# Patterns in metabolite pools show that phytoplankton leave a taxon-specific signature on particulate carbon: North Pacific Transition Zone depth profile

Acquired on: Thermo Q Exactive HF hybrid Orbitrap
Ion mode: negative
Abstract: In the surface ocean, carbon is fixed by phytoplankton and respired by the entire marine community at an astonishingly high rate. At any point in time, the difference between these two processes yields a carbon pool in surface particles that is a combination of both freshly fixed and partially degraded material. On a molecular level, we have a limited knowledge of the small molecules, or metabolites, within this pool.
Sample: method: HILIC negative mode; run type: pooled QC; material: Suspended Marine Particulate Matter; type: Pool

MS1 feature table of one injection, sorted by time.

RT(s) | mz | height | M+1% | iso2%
1104 | 172.976 | 9.1e4 | - | -
1106 | 61.018 | 5.1e5 | - | -
1106 | 60.957 | 3.5e5 | - | -
1107 | 138.019 | 9.9e4 | - | -
1108 | 97.972 | 1.8e5 | - | -
1108 | 91.039 | 1.4e5 | - | -
1109 | 82.040 | 2.0e5 | - | -
1110 | 91.029 | 5.3e5 | - | -
1110 | 136.051 | 4.4e5 | - | -
1110 | 107.024 | 2.8e5 | - | -
1110 | 118.903 | 1.5e5 | - | -
1111 | 81.045 | 2.2e5 | - | -
1111 | 97.040 | 1.1e5 | - | -
1112 | 214.833 | 3.2e5 | - | -
1112 | 212.835 | 2.8e5 | - | -
1113 | 61.027 | 3.5e5 | - | -
1113 | 216.830 | 1.8e5 | - | -
1114 | 120.056 | 3.4e5 | - | -
1114 | 131.036 | 3.2e5 | - | -
1114 | 227.558 | 2.3e5 | - | -
1114 | 99.925 | 1.2e5 | - | -
1114 | 98.973 | 1.1e5 | - | -
1117 | 227.553 | 1.4e5 | - | -
1119 | 114.019 | 1.4e5 | - | -
1119 | 176.932 | 1.3e5 | - | -
1119 | 116.906 | 1.2e5 | - | -
1120 | 206.952 | 1.1e5 | - | -
1121 | 145.051 | 5.1e5 | - | -
1121 | 148.051 | 4.5e5 | - | -
1121 | 136.051 | 4.1e5 | - | -
1121 | 122.035 | 3.4e5 | - | -
1121 | 92.024 | 3.3e5 | - | -
1121 | 159.067 | 2.5e5 | - | -
1121 | 118.040 | 2.4e5 | - | -
1121 | 130.040 | 2.2e5 | - | -
1121 | 110.035 | 2.1e5 | - | -
1121 | 105.045 | 2.1e5 | - | -
1121 | 124.051 | 2.1e5 | - | -
1121 | 150.067 | 1.7e5 | - | -
1121 | 138.066 | 1.4e5 | - | -
1122 | 134.865 | 1.1e5 | - | -
1124 | 184.007 | 9.5e4 | - | -
1125 | 348.870 | 3.0e5 | - | -
1125 | 60.980 | 1.9e5 | - | -
1125 | 60.974 | 1.8e5 | - | -
1125 | 61.004 | 1.8e5 | - | -
1125 | 61.006 | 1.5e5 | - | -
1125 | 144.975 | 1.0e5 | - | -
1125 | 192.972 | 9.9e4 | - | -
1126 | 223.798 | 1.1e5 | - | -
1128 | 100.039 | 8.8e4 | - | -
1129 | 61.018 | 3.6e5 | - | -
1129 | 61.027 | 3.3e5 | - | -
1130 | 252.922 | 1.6e5 | - | -
1131 | 61.037 | 1.5e5 | - | -
1131 | 191.976 | 1.1e5 | - | -
1132 | 176.932 | 1.3e5 | - | -
1134 | 152.917 | 9.9e4 | - | -
1135 | 118.941 | 1.6e5 | - | -
1137 | 133.051 | 1.3e5 | - | -
1137 | 88.003 | 1.1e5 | - | -
1138 | 60.957 | 3.4e5 | - | -
1139 | 122.035 | 2.6e5 | - | -
1139 | 130.040 | 2.2e5 | - | -
1139 | 93.008 | 1.4e5 | - | -
1140 | 145.051 | 4.9e5 | - | -
1140 | 134.035 | 2.9e5 | - | -
1140 | 61.009 | 2.8e5 | - | -
1140 | 131.036 | 2.6e5 | - | -
1140 | 157.051 | 2.0e5 | - | -
1140 | 121.051 | 2.0e5 | - | -
1140 | 95.024 | 1.7e5 | - | -
1140 | 60.974 | 1.6e5 | - | -
1141 | 171.067 | 1.7e5 | - | -
1141 | 160.051 | 1.0e5 | - | -
1144 | 91.029 | 5.0e5 | - | -
1144 | 82.029 | 4.3e5 | - | -
1144 | 107.024 | 3.8e5 | - | -
1144 | 65.013 | 3.0e5 | - | -
1144 | 110.035 | 2.7e5 | - | -
1144 | 125.035 | 2.6e5 | - | -
1144 | 150.067 | 2.4e5 | - | -
1144 | 132.867 | 2.4e5 | - | -
1144 | 61.004 | 2.3e5 | - | -
1144 | 107.044 | 1.8e5 | - | -
1144 | 82.040 | 1.8e5 | - | -
1144 | 137.035 | 1.6e5 | - | -
1144 | 138.019 | 1.2e5 | - | -
1144 | 149.046 | 1.1e5 | - | -
1145 | 121.040 | 1.4e5 | - | -
1146 | 75.994 | 4.3e5 | - | -
1147 | 100.039 | 1.4e5 | - | -
1148 | 157.015 | 1.5e5 | - | -
1149 | 60.981 | 3.8e5 | - | -
1149 | 227.557 | 2.2e5 | - | -
1149 | 60.974 | 1.8e5 | - | -
1149 | 116.906 | 1.5e5 | - | -
1151 | 61.027 | 3.3e5 | - | -
1151 | 199.170 | 8.7e4 | - | -
1151 | 213.074 | 8.3e4 | - | -
